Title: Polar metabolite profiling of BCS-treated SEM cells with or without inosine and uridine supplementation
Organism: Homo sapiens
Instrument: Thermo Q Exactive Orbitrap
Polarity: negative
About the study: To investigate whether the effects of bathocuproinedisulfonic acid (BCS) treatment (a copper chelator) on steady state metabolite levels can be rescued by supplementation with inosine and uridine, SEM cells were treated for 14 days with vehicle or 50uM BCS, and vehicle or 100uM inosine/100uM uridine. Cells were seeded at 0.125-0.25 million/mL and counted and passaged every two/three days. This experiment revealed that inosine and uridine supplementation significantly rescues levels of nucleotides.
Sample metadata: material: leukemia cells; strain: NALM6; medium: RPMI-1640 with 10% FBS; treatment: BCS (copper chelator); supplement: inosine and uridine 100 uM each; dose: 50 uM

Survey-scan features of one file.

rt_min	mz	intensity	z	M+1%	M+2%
9.85	445.053	1.1e6	1	17	-
9.85	289.033	9.8e5	-	-	-
9.85	360.026	5.2e5	-	-	-
9.85	239.077	2.7e5	-	-	-
9.85	345.058	2.5e5	-	-	-
9.85	295.885	2.1e5	-	-	-
9.85	373.022	2.0e5	-	-	-
9.85	259.046	1.9e5	-	-	-
9.85	483.080	1.8e5	-	-	-
9.85	463.073	1.7e5	-	-	-
9.85	520.062	1.5e5	-	-	-
9.85	406.043	1.5e5	-	-	-
9.85	397.079	1.5e5	-	-	-
9.85	538.073	1.4e5	-	-	-
9.85	154.063	1.3e5	-	-	-
9.85	345.023	1.3e5	-	-	-
9.85	130.052	9.7e4	-	-	-
9.85	461.040	8.0e4	-	-	-
9.87	379.068	4.5e5	-	-	-
9.87	481.064	3.8e5	-	-	-
9.87	463.053	2.2e5	-	-	-
9.87	150.981	1.2e5	-	-	-
9.88	365.036	1.1e6	1	18	-
9.88	521.059	4.1e5	-	-	-
9.88	461.057	3.5e5	-	-	-
9.88	395.063	2.4e5	-	-	-
9.88	579.102	2.0e5	-	-	-
9.88	507.043	1.7e5	-	-	-
9.88	359.006	1.3e5	-	-	-
9.88	540.072	1.1e5	-	-	-
9.88	404.028	9.9e4	-	-	-
9.88	227.202	9.8e4	-	-	-
9.88	343.008	9.6e4	-	-	-
9.88	394.067	9.4e4	-	-	-
9.88	225.062	7.9e4	-	-	-
9.90	427.042	3.7e5	-	-	-
9.90	277.038	2.8e5	-	-	-
9.90	307.031	1.8e5	-	-	-
9.90	466.089	1.2e5	-	-	-
9.90	205.160	1.2e5	-	-	-
9.90	199.026	1.2e5	-	-	-
9.92	389.017	5.3e5	-	-	-
9.92	467.085	4.5e5	-	-	-
9.92	493.064	3.1e5	-	-	-
9.92	379.007	1.7e5	-	-	-
9.92	213.041	1.2e5	-	-	-
9.92	197.997	1.2e5	-	-	-
9.92	168.014	9.9e4	-	-	-
9.94	321.046	1.2e6	1	13	-
9.94	303.036	7.3e5	-	-	-
9.94	537.053	6.8e5	-	-	-
9.94	168.985	4.0e5	-	-	-
9.94	409.032	3.2e5	-	-	-
9.94	381.068	2.5e5	-	-	-
9.94	319.031	2.0e5	-	-	-
9.94	391.089	1.7e5	-	-	-
9.94	388.021	1.6e5	-	-	-
9.94	536.057	1.6e5	-	-	-
9.94	203.068	1.4e5	-	-	-
9.96	323.062	1.5e6	1	13	-
9.96	273.025	3.7e5	-	-	-
9.96	157.015	2.1e5	-	-	-
9.96	249.042	8.2e4	-	-	-
9.98	326.973	2.6e5	-	-	-
9.98	497.055	2.6e5	-	-	-
9.98	477.068	2.6e5	-	-	-
9.98	129.032	1.7e5	-	-	-
9.98	281.051	1.6e5	-	-	-
9.98	112.005	1.6e5	-	-	-
9.98	198.005	1.4e5	-	-	-
9.98	197.010	1.3e5	-	-	-
10.00	217.036	7.2e5	-	-	-
10.02	135.024	1.8e6	-	-	-
10.02	135.040	4.9e5	-	-	-
10.02	200.987	1.9e5	-	-	-
10.04	228.997	1.4e6	-	-	-
10.04	72.993	9.9e5	-	-	-
10.04	423.254	4.6e5	-	-	-
10.04	249.062	3.0e5	-	-	-
10.04	257.030	2.1e5	-	-	-
10.04	556.978	1.7e5	-	-	-
10.06	135.074	1.3e6	-	-	-
10.06	307.048	1.3e6	-	-	-
10.06	71.014	6.2e5	-	-	-
10.06	422.056	5.3e5	-	-	-
10.06	459.001	4.9e5	-	-	-
10.06	422.797	3.7e5	-	-	-
10.06	88.986	3.1e5	-	-	-
10.06	452.992	3.1e5	-	-	-
10.06	535.037	2.8e5	-	-	-
10.06	200.998	2.3e5	-	-	-
10.06	322.980	2.2e5	-	-	-
10.08	279.052	1.3e6	-	-	-
10.08	134.988	1.2e6	-	-	-
10.08	207.025	9.1e5	-	-	-
10.08	207.023	6.6e5	-	-	-
10.08	422.050	4.1e5	-	-	-
10.08	207.093	3.6e5	-	-	-
10.08	101.005	2.9e5	-	-	-
10.08	99.007	2.0e5	-	-	-
10.10	647.006	1.6e6	1	30	-
10.10	72.993	1.3e6	-	-	-
10.10	534.970	1.0e6	1	27	-
10.10	135.015	5.4e5	-	-	-
10.10	536.958	3.5e5	-	-	-
10.10	290.007	3.2e5	-	-	-
10.10	229.036	1.6e5	-	-	-
10.10	105.509	1.3e5	-	-	-
10.12	332.062	8.4e5	-	-	-
10.12	282.020	5.2e5	-	-	-
10.12	195.052	4.0e5	-	-	-
10.12	89.006	3.0e5	-	-	-
10.12	74.001	2.0e5	-	-	-
10.12	101.003	2.0e5	-	-	-
10.12	197.003	2.0e5	-	-	-
10.14	157.013	1.1e6	-	-	-
10.14	423.060	7.7e5	-	-	-
10.14	261.025	4.6e5	-	-	-
10.14	306.051	4.1e5	-	-	-
10.14	527.066	3.5e5	-	-	-
10.14	218.024	2.3e5	-	-	-
10.14	713.505	2.0e5	-	-	-
10.14	215.978	1.8e5	-	-	-
10.16	438.982	1.8e6	1	21	-
10.16	422.999	1.6e6	-	-	-
10.16	164.029	2.9e5	-	-	-
10.16	207.097	2.9e5	-	-	-
10.16	206.938	2.3e5	-	-	-
10.18	134.989	1.7e6	-	-	-
10.18	422.993	1.7e6	-	-	-
10.18	135.042	1.1e6	-	-	-
10.18	736.984	9.4e5	-	-	-
10.18	319.044	8.9e5	-	-	-
10.18	424.055	6.3e5	-	-	-
10.18	105.758	5.6e5	-	-	-
10.18	392.903	5.1e5	-	-	-
10.18	422.790	4.9e5	-	-	-
10.18	311.062	4.3e5	-	-	-
10.18	423.078	4.1e5	-	-	-
10.18	732.050	4.0e5	-	-	-
10.18	423.248	3.9e5	-	-	-
10.18	497.137	3.8e5	-	-	-
10.18	206.935	3.2e5	-	-	-
10.18	207.001	2.8e5	-	-	-
10.18	437.005	2.7e5	-	-	-
10.18	399.042	2.1e5	-	-	-
10.18	230.000	2.0e5	-	-	-
10.18	128.008	1.7e5	-	-	-
10.18	245.031	1.5e5	-	-	-
10.18	86.001	1.5e5	-	-	-
10.19	80.965	8.0e5	-	-	-
10.19	362.052	4.4e5	-	-	-
10.19	137.038	3.9e5	-	-	-
10.19	545.968	3.5e5	-	-	-
10.21	529.955	8.2e5	-	-	-
10.21	135.048	4.5e5	-	-	-
10.21	423.069	3.2e5	-	-	-
10.21	417.041	2.0e5	-	-	-
10.23	402.995	1.5e6	-	-	-
10.23	289.115	1.0e6	-	-	-
10.23	737.983	5.9e5	-	-	-
10.23	267.036	3.5e5	-	-	-
10.23	109.042	3.3e5	-	-	-
10.23	744.086	3.1e5	-	-	-
10.23	158.926	1.9e5	-	-	-
10.23	81.778	1.5e5	-	-	-
10.23	367.973	1.1e5	-	-	-
10.25	367.486	6.9e5	2	47	-
10.25	381.068	3.5e5	-	-	-
10.25	757.968	2.4e5	-	-	-
10.25	135.018	2.4e5	-	-	-
10.25	243.015	2.2e5	-	-	-
10.25	625.936	1.6e5	-	-	-
10.25	261.061	1.4e5	-	-	-
10.25	308.051	1.4e5	-	-	-
10.27	426.021	1.9e6	-	-	-
10.27	112.989	5.9e5	-	-	-
10.27	198.987	1.7e5	-	-	-
10.27	363.068	1.7e5	-	-	-
10.27	247.046	1.4e5	-	-	-
10.29	134.049	6.9e5	-	-	-
10.29	135.015	3.0e5	-	-	-
10.29	228.984	2.8e5	-	-	-
10.29	587.979	2.3e5	-	-	-
10.29	88.040	2.1e5	-	-	-
10.31	379.067	7.2e5	-	-	-
10.31	78.959	6.8e5	-	-	-
10.31	264.474	5.7e5	-	-	-
10.31	278.056	3.1e5	-	-	-
10.33	189.022	2.7e5	-	-	-
10.35	483.043	3.3e5	-	-	-
10.35	527.066	2.0e5	-	-	-
10.35	263.058	1.8e5	-	-	-
10.35	174.014	1.1e5	-	-	-
10.37	309.046	1.4e6	1	11	-
10.37	467.045	4.4e5	-	-	-
10.37	241.012	2.2e5	-	-	-
10.37	368.008	1.8e5	-	-	-
10.37	143.109	1.7e5	-	-	-
10.39	602.987	1.2e6	-	-	-
